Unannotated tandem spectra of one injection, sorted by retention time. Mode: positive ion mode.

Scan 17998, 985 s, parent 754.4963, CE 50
```
81.8073|999
129.2256|951
336.7009|946
416.8156|911
```

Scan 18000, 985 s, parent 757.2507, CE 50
```
412.2203|259
451.2310|269
467.1872|367
479.2705|299
538.2258|314
553.3100|528
620.8425|390
637.3412|394
654.3561|999
655.3632|524
696.3733|401
```

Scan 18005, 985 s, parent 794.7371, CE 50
```
110.0716|999
125.4192|619
136.8165|591
228.4354|850
343.6547|741
431.6099|623
482.1085|722
```

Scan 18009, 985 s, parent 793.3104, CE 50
```
85.0369|795
187.2968|780
228.4225|999
325.2845|769
504.6787|927
```

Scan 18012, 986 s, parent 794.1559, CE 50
```
86.4389|999
110.0717|962
228.4070|909
```

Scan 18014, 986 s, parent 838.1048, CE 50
```
91.8884|416
110.0712|999
120.0806|540
129.1021|532
```

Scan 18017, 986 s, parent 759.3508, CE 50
```
459.2381|639
584.9404|577
590.3266|654
654.3581|874
759.3580|999
```

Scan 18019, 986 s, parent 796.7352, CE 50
```
400.1661|355
524.2484|446
538.2272|502
553.3102|539
636.8510|361
654.3558|999
655.3582|366
656.3672|308
693.3759|415
749.4518|384
767.4421|817
768.4451|339
772.4150|364
772.9246|318
```

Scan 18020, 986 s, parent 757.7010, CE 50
```
466.2780|362
467.1871|378
484.2897|312
497.2154|382
511.1651|234
549.2723|280
550.3004|344
553.3135|381
608.3425|326
637.3409|270
654.3605|999
732.9346|298
737.4108|304
749.4477|425
```

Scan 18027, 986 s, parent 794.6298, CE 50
```
94.1069|406
98.1138|410
110.0717|999
165.8452|472
209.2412|415
604.1761|549
```

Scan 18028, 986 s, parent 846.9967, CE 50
```
454.6112|754
493.2802|915
704.1443|999
```

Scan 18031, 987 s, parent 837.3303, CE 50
```
94.3156|199
97.2449|174
110.0713|999
129.1026|407
228.4184|241
```

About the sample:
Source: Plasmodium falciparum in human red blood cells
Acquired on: Thermo Orbitrap Exploris 240
This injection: strain: PfD7-GFP; treatment: vehicle (DMSO); health: infected; material: red blood cells; time: 12 h; chromatography: HILIC; Atlantis Premier BEH Z-HILIC (100 x 2.1mm, 1.7um)
Dataset: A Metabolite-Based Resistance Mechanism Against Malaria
